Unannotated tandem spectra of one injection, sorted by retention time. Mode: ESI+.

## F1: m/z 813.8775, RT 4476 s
Mass       rel_int
=====================
184.0535   114
505.6577   83
519.5797   90
561.6876   88
589.7999   106
603.7244   105
617.8044   79
631.7961   124
645.8783   141
659.9147   99
673.9223   108
687.8183   109
701.8422   79
715.9052   119
729.8524   101
743.9553   115
757.8793   141
795.9492   999

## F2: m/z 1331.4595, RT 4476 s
Mass       rel_int
=====================
664.9368   380
665.8702   999
666.7806   952
667.7526   299

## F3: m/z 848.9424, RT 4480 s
Mass       rel_int
=====================
534.7700   67
535.8846   162
590.9963   168
591.9668   293
830.1981   999

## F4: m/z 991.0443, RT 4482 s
Mass       rel_int
=====================
592.9463   125
649.7411   112
689.8219   275
690.7739   112
691.8218   311
703.8459   139
717.7947   132
883.9763   108
900.1293   99
908.1199   95
920.1183   109
926.1901   344
935.1309   168
938.2146   140
942.1296   137
956.0649   130
973.0355   999
974.0129   156

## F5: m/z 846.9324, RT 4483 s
Mass       rel_int
=====================
534.5962   41
535.5992   14
562.6267   6
590.6584   71
591.6623   30
594.6542   6
828.9255   39
829.9283   24
830.9323   6
846.9343   999

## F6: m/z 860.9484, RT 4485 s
Mass       rel_int
=====================
370.3547   60
842.1046   59
843.1731   289
843.9597   999

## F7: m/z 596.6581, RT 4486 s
Mass       rel_int
=====================
356.5055   360
357.4685   999
358.4090   672

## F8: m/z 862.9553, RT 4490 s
Mass       rel_int
=====================
338.3887   22
370.3685   21
371.4097   42
372.3653   55
563.6872   25
842.9636   20
844.0934   91
845.1589   383
845.9471   999

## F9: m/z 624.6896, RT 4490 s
Mass       rel_int
=====================
283.3153   22
300.3248   600
301.3281   999
302.3315   464
328.3564   25
329.3590   72
330.3611   29
338.3766   173
339.3802   354
340.3838   214
494.5606   28
536.6017   76
624.6954   294

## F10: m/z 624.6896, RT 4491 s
Mass       rel_int
=====================
301.3627   999
302.3297   440
338.4123   38
339.4048   51
535.7261   22

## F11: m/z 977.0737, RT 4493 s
Mass       rel_int
=====================
577.6332   27
677.7452   68
703.8539   34
705.8455   72
919.0002   21
921.8961   141
928.1069   39
941.2704   99
942.1855   69
957.8583   24
959.1295   999
960.1877   56
977.0677   458

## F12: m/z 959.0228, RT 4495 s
Mass       rel_int
=====================
885.0790   22
906.0953   141
924.0928   999
940.1521   25
941.3260   120
942.2335   243

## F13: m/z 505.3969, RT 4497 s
Mass       rel_int
=====================
193.1614   39
269.1937   55
283.1228   42
317.2904   43
319.2823   44
330.1868   44
363.3508   41
413.5007   58
420.3731   42
432.4866   36
445.9046   161
447.4733   160
449.3936   143
465.8429   36
477.3849   46
487.4771   999
488.4565   57
497.1897   403

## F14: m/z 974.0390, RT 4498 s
Mass       rel_int
=====================
115.0392   72
127.9603   72
189.0899   260
195.0300   79
199.0291   71
217.1216   999
259.1682   117
279.9650   88
287.8411   73
301.2234   71
323.3297   117
350.2154   84
517.3441   71
579.4656   74
582.1271   74
658.0844   91
665.7304   85
956.0134   195

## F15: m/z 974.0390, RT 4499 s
Mass       rel_int
=====================
217.1858   134
259.3101   98
567.5194   98
595.6486   90
618.5933   169
632.9518   75
661.7136   77
665.6490   349
678.6932   76
705.7978   108
801.9614   86
900.0981   99
904.1748   169
913.9011   133
918.0128   355
939.0887   999
956.1248   950
957.0214   959

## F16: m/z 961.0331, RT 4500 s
Mass       rel_int
=====================
95.0845    72
97.1010    62
109.1005   146
123.1159   73
175.1102   52
203.1422   150
356.3898   100
357.3901   67
439.2396   49
539.6022   52
565.0107   45
735.6174   49
821.9429   50
886.9893   122
899.9611   141
934.3998   43
942.9925   79
961.0295   999

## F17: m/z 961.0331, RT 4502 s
Mass       rel_int
=====================
908.1011   102
926.0933   999
942.4865   21
943.2621   111
944.1019   566

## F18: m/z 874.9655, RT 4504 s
Mass       rel_int
=====================
342.4020   34
562.7191   39
575.5745   56
577.5552   35
579.7744   24
590.7714   41
601.6353   32
603.6874   28
618.7290   31
776.9050   26
839.9355   54
856.8862   395
857.9977   999

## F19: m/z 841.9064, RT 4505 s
Mass       rel_int
=====================
421.4899   79
435.5187   77
547.5818   80
561.6434   96
589.6848   106
603.6236   87
617.7457   78
631.7418   125
645.7676   102
673.7134   97
687.7693   131
715.9064   127
729.8210   109
743.8370   82
757.9150   126
771.9067   115
785.9835   126
823.9050   999

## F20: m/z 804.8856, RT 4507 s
Mass       rel_int
=====================
244.2628   23
268.2990   25
272.2941   82
282.3147   136
296.3304   308
297.3339   43
300.3250   999
301.3282   143
328.3563   61
356.3874   37
786.8759   78
787.8790   42
804.8868   409

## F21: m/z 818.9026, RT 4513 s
Mass       rel_int
=====================
356.3617   98
580.5896   46
664.8771   20
772.9905   31
800.9745   193
801.9451   999

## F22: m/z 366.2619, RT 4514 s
Mass       rel_int
=====================
81.1135    120
180.1494   119
193.1329   110
232.1723   80
254.2253   120
306.2212   215
307.1967   154
309.0829   940
310.3624   99
311.1855   223
320.3278   145
321.2997   181
322.3812   178
324.2186   146
338.3201   119
340.2271   265
348.2838   999
349.2810   275

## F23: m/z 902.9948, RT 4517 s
Mass       rel_int
=====================
183.1292   23
197.2295   30
211.2631   32
225.2232   20
239.2782   20
253.3186   23
370.3328   39
547.6123   30
575.5535   23
603.5605   263
605.5770   22
650.8286   24
868.0035   33
884.2651   88
885.3660   483
886.0278   999

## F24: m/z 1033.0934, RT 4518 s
Mass       rel_int
=====================
649.7335   99
731.7933   164
738.9322   100
908.1218   163
942.1365   104
945.0634   265
950.0996   277
956.1349   109
962.2467   404
968.1710   459
970.0878   207
980.1120   320
982.1274   106
997.1712   106
998.1228   528
999.8160   306
1015.0574  999
1015.9932  310

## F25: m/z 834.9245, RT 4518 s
Mass       rel_int
=====================
184.0727   999
185.0759   156
186.0758   95
286.3092   70
300.3242   57
328.3572   60
338.3752   70
342.3705   76
356.3883   181
382.8615   43
404.4364   43
419.0721   48
576.6473   46
638.6796   55
662.7178   269
680.7225   238
693.7126   42
755.6492   44

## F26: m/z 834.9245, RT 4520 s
Mass       rel_int
=====================
184.1401   76
474.4806   40
534.6614   33
535.6385   38
550.6769   30
552.6637   42
563.6477   135
566.5759   53
575.6318   43
576.7515   52
577.5256   32
638.7344   123
663.0655   33
680.7897   999
745.0126   71
800.0081   37
817.0994   313
818.0960   473

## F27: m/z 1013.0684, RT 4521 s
Mass       rel_int
=====================
340.2888   23
869.1711   21
870.1917   43
872.5649   23
876.1115   23
937.1901   31
939.0449   87
953.2213   96
955.2365   100
957.0985   147
967.1979   27
971.0559   23
977.3421   104
978.2116   128
983.3951   29
995.2111   999
996.1697   281

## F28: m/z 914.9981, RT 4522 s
Mass       rel_int
=====================
564.6789   45
620.7147   46
648.7472   72
690.7984   52
816.9101   235
830.9135   131
855.0721   50
857.0804   104
857.9335   51
859.0400   112
873.0489   96
879.0200   118
880.0352   603
881.0587   48
883.1253   81
896.4244   91
897.0457   999
898.0391   932

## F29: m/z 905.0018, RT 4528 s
Mass       rel_int
=====================
577.6604   37
603.5137   55
604.6370   45
605.5961   139
631.6837   20
886.1686   38
887.1855   355
887.9670   999

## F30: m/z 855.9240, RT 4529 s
Mass       rel_int
=====================
505.6550   60
533.7072   65
561.7190   57
589.6226   57
603.8893   59
617.8436   53
631.6755   53
645.7814   64
673.9177   79
687.7975   75
701.9224   61
715.8023   78
729.8814   69
757.9733   66
771.9879   76
786.0439   79
799.9772   98
838.0266   999

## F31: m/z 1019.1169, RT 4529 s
Mass       rel_int
=====================
109.1012   811
178.0475   665
245.2406   723
311.8403   716
362.9895   695
371.0549   705
470.2897   813
614.3372   707
717.6795   862
745.7172   769
801.2390   792
811.2263   753
873.1834   667
937.9567   718
1001.0883  999

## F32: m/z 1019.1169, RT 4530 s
Mass       rel_int
=====================
605.6304   57
633.7626   22
717.7223   63
719.7932   45
745.7468   45
963.9547   92
966.1459   20
983.2205   103
984.1627   99
999.9122   25
1001.1429  999
1002.1741  81

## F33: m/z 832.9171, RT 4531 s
Mass       rel_int
=====================
124.9990   29
184.0727   999
272.2935   56
296.3312   25
300.3246   162
328.3563   56
356.3881   108
814.9092   74
832.9182   839

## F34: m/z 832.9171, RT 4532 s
Mass       rel_int
=====================
184.0451   188
300.3282   119
328.3839   47
356.3697   148
594.5757   28
636.9058   26
678.7017   22
775.1006   22
786.9502   100
797.8278   22
814.9788   512
815.9583   999

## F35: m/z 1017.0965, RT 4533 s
Mass       rel_int
=====================
217.1372   45
260.2627   47
717.8730   41
729.7255   36
745.8885   45
938.1594   57
941.1682   89
942.1353   59
959.1991   47
960.3922   43
961.1718   51
961.8983   72
964.1075   339
971.1935   44
982.0332   806
987.3079   54
999.1932   851
1000.1169  999

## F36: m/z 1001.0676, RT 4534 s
Mass       rel_int
=====================
538.6497   24
908.0163   26
927.1863   81
948.1832   97
966.1348   999
983.0966   220
984.0759   237

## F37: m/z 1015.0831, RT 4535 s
Mass       rel_int
=====================
395.3400   75
451.4952   46
659.7546   106
687.8220   83
715.9435   60
857.8324   59
902.0684   55
917.1247   50
955.0674   72
959.1213   139
962.2623   147
967.1445   47
969.2131   45
970.0598   46
979.1452   165
980.2284   937
997.1959   943
998.1464   999

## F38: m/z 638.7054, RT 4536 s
Mass       rel_int
=====================
357.4142   999
358.3927   649
582.2361   32
619.8160   26
620.7044   137
621.6694   41

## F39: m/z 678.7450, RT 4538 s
Mass       rel_int
=====================
272.2845   999
282.3522   37
300.3430   699
310.3570   93
338.3902   81
340.4151   58
356.3897   139
440.5282   21
520.6918   22
548.7413   29
590.6974   40
660.7993   71
661.6789   101

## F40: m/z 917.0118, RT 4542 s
Mass       rel_int
=====================
225.2197   21
342.4252   36
576.6423   26
594.5451   24
818.9062   24
881.0189   35
882.0295   103
898.4111   93
899.3664   428
900.0553   999

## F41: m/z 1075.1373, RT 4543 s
Mass       rel_int
=====================
799.6269   75
950.3911   72
997.9761   189
1002.2637  82
1008.3579  62
1010.3741  164
1012.2104  322
1019.0298  333
1020.1087  215
1022.3221  252
1026.3569  107
1027.9486  490
1029.4297  128
1033.2838  70
1039.6851  177
1040.4218  342
1057.2499  999
1058.2886  420

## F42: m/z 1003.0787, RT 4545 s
Mass       rel_int
=====================
337.9133   26
807.0194   21
891.1396   27
929.1557   100
947.1044   44
948.0687   22
950.2293   196
968.2134   999
971.2108   24
985.2194   204
986.2279   995

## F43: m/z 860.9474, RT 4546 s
Mass       rel_int
=====================
97.1009    51
111.1164   29
124.9999   60
184.0727   999
185.0758   86
235.0574   26
282.3137   66
300.3250   316
305.1141   30
338.3761   69
356.3874   462
374.8032   31
410.0475   28
524.8054   28
671.6316   27
829.9263   28
842.9396   57
860.9520   718

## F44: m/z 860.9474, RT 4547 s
Mass       rel_int
=====================
184.0639   25
842.0714   20
843.0989   136
843.9876   999

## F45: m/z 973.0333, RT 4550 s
Mass       rel_int
=====================
323.3479   35
650.8777   41
920.1513   21
938.1938   70
955.1868   182
956.1447   999
973.0381   355

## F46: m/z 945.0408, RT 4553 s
Mass       rel_int
=====================
197.1996   23
225.2754   24
239.2140   20
370.3408   44
909.1621   31
910.1146   52
926.4977   136
927.3121   348
928.0476   999
945.0415   341

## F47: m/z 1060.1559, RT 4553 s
Mass       rel_int
=====================
113.9010   748
123.1154   939
147.8380   709
149.8651   866
267.2875   918
301.2699   697
313.8376   811
321.8570   703
321.8791   691
465.4864   999
467.7407   753
581.5526   838
587.4822   947
638.9084   922

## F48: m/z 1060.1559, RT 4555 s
Mass       rel_int
=====================
1006.0284  39
1025.1709  91
1026.2059  63
1043.1703  999
1044.2402  25
1060.1659  53

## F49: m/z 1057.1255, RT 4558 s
Mass       rel_int
=====================
338.4078   41
408.3181   50
521.4968   47
804.8284   46
805.5897   56
839.9877   52
881.5274   53
981.1021   40
987.2189   46
997.1343   57
1001.1044  140
1004.1449  124
1021.2028  208
1022.2474  557
1023.3392  69
1027.1709  41
1039.1316  999
1040.1144  648

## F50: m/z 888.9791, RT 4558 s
Mass       rel_int
=====================
130.0582   19
184.0734   125
260.1222   22
300.3262   113
328.3533   34
338.3760   85
356.3876   53
459.0914   26
542.4454   23
573.5671   22
646.7092   24
658.1806   25
669.8260   20
787.6530   21
817.0824   20
869.7429   23
870.9622   63
888.9863   999

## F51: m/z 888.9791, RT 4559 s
Mass       rel_int
=====================
282.2445   21
356.3413   33
533.6635   23
564.8419   22
589.5923   52
590.8629   26
591.8047   23
730.9037   30
734.9589   24
816.9047   47
843.0092   24
853.1496   22
854.0915   30
855.0794   31
870.9662   296
872.0060   999

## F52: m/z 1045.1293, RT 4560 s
Mass       rel_int
=====================
245.2814   25
340.9093   27
715.9756   22
733.8558   24
902.0928   20
932.7483   21
971.3610   75
985.2513   24
987.1736   24
989.0104   58
990.0503   25
992.1346   192
997.4380   25
1010.1631  999
1027.2405  181
1028.2369  711

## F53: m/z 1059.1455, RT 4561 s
Mass       rel_int
=====================
606.2300   39
701.9114   52
759.0701   40
972.4823   54
983.4312   126
984.3311   94
996.5108   64
999.4802   62
1001.3716  40
1003.1054  94
1004.2179  86
1006.1813  436
1015.1932  59
1022.4765  64
1023.4291  120
1024.2651  985
1041.2288  930
1042.3248  999

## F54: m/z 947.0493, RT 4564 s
Mass       rel_int
=====================
211.2674   22
356.3972   88
372.3827   23
928.3898   120
929.3745   442
930.0665   999

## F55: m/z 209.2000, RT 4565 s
Mass       rel_int
=====================
139.0494   139
148.9957   939
152.1668   35
167.0603   697
191.0568   999

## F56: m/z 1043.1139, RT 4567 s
Mass       rel_int
=====================
118.8807   508
243.1743   593
275.7559   525
295.2233   547
368.2079   552
373.0162   566
422.6775   527
622.1119   687
768.4188   516
969.0931   999

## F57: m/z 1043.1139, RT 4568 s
Mass       rel_int
=====================
950.2479   28
969.2328   99
990.2083   140
1007.1912  73
1008.2352  999
1025.1566  213
1026.1790  276

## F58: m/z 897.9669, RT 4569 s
Mass       rel_int
=====================
365.3431   66
449.4872   73
589.6996   73
603.6808   82
645.8948   101
659.7309   75
687.8188   67
715.8603   65
729.8638   76
743.8358   77
757.8730   64
771.9340   66
814.0025   95
827.9720   90
839.9568   63
841.8528   110
880.0007   999
880.9497   116

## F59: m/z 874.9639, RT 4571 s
Mass       rel_int
=====================
356.4361   68
552.6326   34
562.7456   35
575.5835   91
577.6456   59
601.6199   55
603.6476   45
636.8876   21
689.8038   51
828.9932   22
839.3217   20
839.9822   29
857.0359   368
858.0092   999

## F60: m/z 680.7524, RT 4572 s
Mass       rel_int
=====================
338.3770   22
339.3806   44
340.3834   20
356.3877   516
357.3907   999
358.3938   504
680.7541   67

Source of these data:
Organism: Homo sapiens
Acquired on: LTQ Orbitrap Velos
Preparation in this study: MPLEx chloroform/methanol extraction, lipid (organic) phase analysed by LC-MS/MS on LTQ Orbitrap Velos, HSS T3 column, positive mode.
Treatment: mock infection
Time: 48 h
Extract: MPLEx chloroform phase (lipids)
Material: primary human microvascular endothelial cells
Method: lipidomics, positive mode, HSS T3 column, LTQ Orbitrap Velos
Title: Primary human microvascular endothelial cells lipidome response to an icMERS (GNPS)
